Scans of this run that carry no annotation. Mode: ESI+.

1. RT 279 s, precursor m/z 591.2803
LARGE [>25%]: 146.0604 180.1036 203.0800 303.1725 343.1652 384.1590 591.2820
MEDIUM [5-25%]: 208.1299 236.1108 327.2083

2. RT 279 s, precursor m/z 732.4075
LARGE [>25%]: 732.4152
MEDIUM [5-25%]: 89.0390 89.0583 118.0663 279.1314 439.2224 483.2523 509.0626 671.8880 730.3810

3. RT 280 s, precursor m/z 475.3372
LARGE [>25%]: 475.3340
MEDIUM [5-25%]: 161.1324 166.0330 175.1469 271.0690 315.2725 409.4125 414.1938 431.1271 455.0193

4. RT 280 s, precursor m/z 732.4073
LARGE [>25%]: 732.4069
MEDIUM [5-25%]: 146.0621 146.0937 177.0523 430.1076 438.2125 466.2052 613.1862 613.2694 730.2565

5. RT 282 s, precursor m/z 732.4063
LARGE [>25%]: 732.4078
MEDIUM [5-25%]: 146.0624 151.9774 166.0939 220.1241 222.1843 388.6783 466.2097 562.2823 661.1226

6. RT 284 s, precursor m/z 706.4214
LARGE [>25%]: 644.0106 704.4012 706.4164
MEDIUM [5-25%]: 129.1012 147.0415 155.0980 199.1292 224.1959 645.0137 702.7448

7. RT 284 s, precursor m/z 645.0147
LARGE [>25%]: 80.0549 89.0599 103.0768 208.1247 445.9239 515.1674 536.1124 579.0528 604.0773 645.0149

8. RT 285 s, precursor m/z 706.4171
LARGE [>25%]: 133.0876 644.0137 706.4253
MEDIUM [5-25%]: 146.0603 184.0715 221.1397 250.1704 290.1444 617.0035 704.3901

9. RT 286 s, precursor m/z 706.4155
LARGE [>25%]: 644.0074 706.4177
MEDIUM [5-25%]: 117.0918 124.0723 146.0630 155.1065 310.1714 645.0153 703.2128 704.3939

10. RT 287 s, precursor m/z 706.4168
LARGE [>25%]: 133.0867 644.0097 706.4147
MEDIUM [5-25%]: 146.0625 224.1992 280.1375 310.1783 455.2378 659.4669 704.3976

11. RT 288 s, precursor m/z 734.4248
LARGE [>25%]: 734.4163
MEDIUM [5-25%]: 265.1532 345.0045 379.0113 466.2121 555.1351 573.3453 680.1210 732.3989 732.5253

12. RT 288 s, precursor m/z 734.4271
LARGE [>25%]: 734.4238
MEDIUM [5-25%]: 102.0685 146.8873 279.1472 316.9831 370.9813 466.2099 691.3621 732.4064
SMALL [<5%]: 142.9371

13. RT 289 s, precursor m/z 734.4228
LARGE [>25%]: 734.4209
MEDIUM [5-25%]: 124.0867 124.9987 186.0895 214.1087 224.2034 320.1562 320.1891 466.2228 732.4164

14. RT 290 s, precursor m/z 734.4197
LARGE [>25%]: 734.4279
MEDIUM [5-25%]: 117.0929 289.1582 438.2148 449.1897 466.2016 520.0371 690.1526 731.7900 732.4041

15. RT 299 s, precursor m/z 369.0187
LARGE [>25%]: 105.0710 152.0037 176.0807 245.9304 286.9887 309.9638 327.9271 347.9993 349.0034 367.2499

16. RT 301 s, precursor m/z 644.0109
LARGE [>25%]: 644.0143
MEDIUM [5-25%]: 142.9423 144.0777 177.1136 288.9327 330.1693 447.8087 538.0093 641.1495 641.4900

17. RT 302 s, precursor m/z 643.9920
LARGE [>25%]: 133.0892 166.0916 194.9562 257.8144 332.9211 590.1727 601.8428 602.0383 636.8512 641.0104

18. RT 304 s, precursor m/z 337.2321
LARGE [>25%]: 149.0564 156.9326 185.1289 287.1155 290.9890 300.1148 319.1894 324.0913 332.1776 335.3444

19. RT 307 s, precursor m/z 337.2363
LARGE [>25%]: 337.2336
MEDIUM [5-25%]: 87.0456 133.1022 142.9965 212.9199 235.0504 256.9834 323.0052 331.2106 335.2141

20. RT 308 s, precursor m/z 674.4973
LARGE [>25%]: 80.0443 133.0811 248.0972 554.2035 674.4915
MEDIUM [5-25%]: 137.0051 175.1393 235.1501 566.3190 617.1370

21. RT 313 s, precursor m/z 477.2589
LARGE [>25%]: 449.2571
MEDIUM [5-25%]: 105.0143 168.0930 233.0811 233.1079 415.9391 431.2450 450.2653 459.0877 467.2650

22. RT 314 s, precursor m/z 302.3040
LARGE [>25%]: 113.0960 149.0096 149.1381 177.9426 222.0708 234.9444 251.1055 268.9760 278.1458 291.1585

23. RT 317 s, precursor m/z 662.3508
LARGE [>25%]: 248.1146 299.2583 622.0262 644.3446 662.3444
MEDIUM [5-25%]: 89.0584 221.1373 230.1080 500.2779 608.3190

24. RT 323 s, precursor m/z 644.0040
LARGE [>25%]: 644.0079
MEDIUM [5-25%]: 133.0805 307.9887 439.4832 461.9459 484.1857 602.0303 616.0100 641.3007 641.9037

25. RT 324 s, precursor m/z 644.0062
LARGE [>25%]: 644.0090
MEDIUM [5-25%]: 134.1694 136.9249 155.0990 175.0974 186.9669 232.1131 282.0695 490.2071 641.0099

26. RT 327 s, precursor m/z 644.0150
LARGE [>25%]: 644.0143
MEDIUM [5-25%]: 339.1814 355.3264 393.8529 502.3142 540.0047 613.6161 628.0764 641.3874 641.5083

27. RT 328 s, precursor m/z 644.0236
LARGE [>25%]: 89.0601 145.0181 158.9741 209.0969 358.8099 475.7301 553.1052 577.1622 611.2011 611.5978

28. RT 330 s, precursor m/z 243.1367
LARGE [>25%]: 243.1361
MEDIUM [5-25%]: 80.9398 99.0738 106.0592 134.9781 161.0789 194.0598 197.1951 201.9692 203.1000

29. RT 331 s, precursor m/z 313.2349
LARGE [>25%]: 149.0611 313.2326
MEDIUM [5-25%]: 99.0477 150.0639 157.0635 174.0384 243.9629 265.2229 279.2325 293.2163

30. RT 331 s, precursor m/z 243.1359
LARGE [>25%]: 243.1376
MEDIUM [5-25%]: 85.1022 106.0822 111.1176 133.0731 156.0872 225.1319 234.9883 238.9963 239.9650

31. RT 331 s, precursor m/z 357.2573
LARGE [>25%]: 357.2598
MEDIUM [5-25%]: 98.9856 121.0979 123.1155 142.9980 208.1795 210.9439 327.0259 331.2147 355.2752

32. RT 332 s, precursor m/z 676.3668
LARGE [>25%]: 248.1109 313.2723 532.2999 658.3538 659.3592 676.3716
MEDIUM [5-25%]: 122.0588 140.0668 148.0810 567.2058

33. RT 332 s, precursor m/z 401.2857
LARGE [>25%]: 401.2852
MEDIUM [5-25%]: 133.9726 165.0158 250.8696 346.9887 367.0055 377.0032 381.2615 382.9724 399.3283

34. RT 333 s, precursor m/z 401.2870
LARGE [>25%]: 377.0064 401.2889
MEDIUM [5-25%]: 123.0455 133.9742 248.0578 311.1125 366.9954 375.9560 387.0111 399.1921

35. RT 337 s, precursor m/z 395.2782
LARGE [>25%]: 395.2809
MEDIUM [5-25%]: 242.2239 247.9189 294.1147 308.0163 335.1808 346.3701 353.1981 367.2304 393.2069

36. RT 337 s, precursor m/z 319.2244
LARGE [>25%]: 319.2231
MEDIUM [5-25%]: 84.0837 95.0868 113.0020 173.0136 191.0276 273.2350 305.1328 317.1705 317.2048

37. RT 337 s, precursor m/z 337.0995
LARGE [>25%]: 184.1649 193.0956 210.1252 213.1684 241.2053 261.1068 265.7635 273.0077 281.1989 335.1932

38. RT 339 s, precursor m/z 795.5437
LARGE [>25%]: 795.5441
SMALL [<5%]: 106.0516 184.0753 283.2352 305.1171 322.2770 362.2285 759.2923 792.4043 793.4134

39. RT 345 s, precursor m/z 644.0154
LARGE [>25%]: 152.0689 172.9443 195.9596 213.9683 215.9716 539.2714 557.2785 598.3088 602.0217 630.3790

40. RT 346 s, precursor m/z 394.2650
LARGE [>25%]: 394.2608
MEDIUM [5-25%]: 89.0554 109.1025 154.9418 172.0850 189.8801 227.9284 251.9168 255.0522 335.2006

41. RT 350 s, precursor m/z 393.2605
LARGE [>25%]: 393.2623
SMALL [<5%]: 214.1141 229.9240 254.9710 269.9769 317.2076 325.8540 349.0104 354.2385 364.2523

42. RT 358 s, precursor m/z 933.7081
LARGE [>25%]: 337.2043 355.2161 635.4552 636.4598
MEDIUM [5-25%]: 261.1008 319.1948 338.2090 356.2171 373.2267 637.4580

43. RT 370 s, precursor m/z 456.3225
LARGE [>25%]: 313.2747
MEDIUM [5-25%]: 282.2855 314.2772 436.2863 454.2951
SMALL [<5%]: 95.0866 176.9921 216.0626 313.1921 393.2390

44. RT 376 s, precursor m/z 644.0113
LARGE [>25%]: 644.0090
MEDIUM [5-25%]: 236.9391 243.2981 288.0711 378.0011 569.2043 640.9654 641.3196 641.4088 642.4176

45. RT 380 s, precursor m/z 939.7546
LARGE [>25%]: 339.2218 357.2318 639.4875 640.4901
MEDIUM [5-25%]: 321.2091 340.2248 345.2391 358.2376 375.2429 641.4960

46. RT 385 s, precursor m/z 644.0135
LARGE [>25%]: 644.0104
MEDIUM [5-25%]: 155.0121 207.0142 421.1779 438.2091 447.2295 544.3318 557.1918 627.4857 636.8833

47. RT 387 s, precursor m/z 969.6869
LARGE [>25%]: 435.8318 438.2170 452.0862 464.7322 498.2369 527.9445 822.3772 822.7742 900.0987 907.7854

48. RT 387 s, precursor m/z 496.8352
LARGE [>25%]: 104.1059 184.0723 353.3039
MEDIUM [5-25%]: 125.0014 313.2701 326.2640 354.3176 426.8259 447.2828 494.8339

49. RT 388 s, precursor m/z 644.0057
LARGE [>25%]: 644.0113
MEDIUM [5-25%]: 133.0879 340.2281 465.2433 495.8030 499.3192 518.2732 592.3875 605.3727 641.5160

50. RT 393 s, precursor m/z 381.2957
LARGE [>25%]: 90.9789 147.1272 207.2187 249.9634 315.1568 326.9297 343.0474 350.0313 360.7502 379.2843

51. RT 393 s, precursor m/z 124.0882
LARGE [>25%]: 124.0870
MEDIUM [5-25%]: 83.0598 107.0601 117.9581
SMALL [<5%]: 81.0691 122.0183

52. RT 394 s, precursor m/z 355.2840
LARGE [>25%]: 355.2833
MEDIUM [5-25%]: 95.0154 131.0897 147.0788 229.0614 265.2768 268.0137 313.3006 338.3507 340.2874

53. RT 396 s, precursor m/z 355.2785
LARGE [>25%]: 355.2838
MEDIUM [5-25%]: 130.9901 218.8874 313.3074 331.2990 344.1992 353.2798
SMALL [<5%]: 122.9867 193.1261 227.0904

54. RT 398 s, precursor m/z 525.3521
LARGE [>25%]: 525.3521
MEDIUM [5-25%]: 104.1087 117.0908 184.0731 215.1423 327.2050 339.2911 341.3048 342.3060 522.3569

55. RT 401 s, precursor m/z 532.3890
LARGE [>25%]: 532.3962
MEDIUM [5-25%]: 173.0292 184.0392 195.0096 214.9985 310.3172 319.1654 357.1271 511.2130 530.4018

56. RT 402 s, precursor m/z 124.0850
LARGE [>25%]: 124.0864
MEDIUM [5-25%]: 99.9483 107.0486

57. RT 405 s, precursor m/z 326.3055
LARGE [>25%]: 326.3083
MEDIUM [5-25%]: 137.0607 139.1113 183.0761 239.1028 286.9836 307.2660 308.2947 310.3162 321.9262

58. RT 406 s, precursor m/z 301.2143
LARGE [>25%]: 301.2128
MEDIUM [5-25%]: 84.0885 129.0968 159.0101 254.9726 262.0238 267.2133 269.2581 298.8791 299.3092

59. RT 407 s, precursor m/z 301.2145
LARGE [>25%]: 301.2139
MEDIUM [5-25%]: 136.1213 184.0712 193.1271 226.2191 242.2501 264.2395 282.2667 283.2686 299.0189

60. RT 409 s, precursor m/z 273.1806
LARGE [>25%]: 273.1791
MEDIUM [5-25%]: 110.1088 151.1491 173.0980 205.0523 218.1442 230.1395 230.2144 237.1874 248.2267

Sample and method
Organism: Homo sapiens
Acquired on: impact
Preparation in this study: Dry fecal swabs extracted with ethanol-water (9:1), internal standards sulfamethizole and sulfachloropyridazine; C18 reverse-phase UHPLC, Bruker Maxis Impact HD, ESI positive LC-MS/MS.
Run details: time: day 24; method: C18 reverse phase, ESI positive, Maxis Impact HD; material: feces; clinical group: healthy; extract: ethanol-water (9:1)
Project: Malawi Legume Study
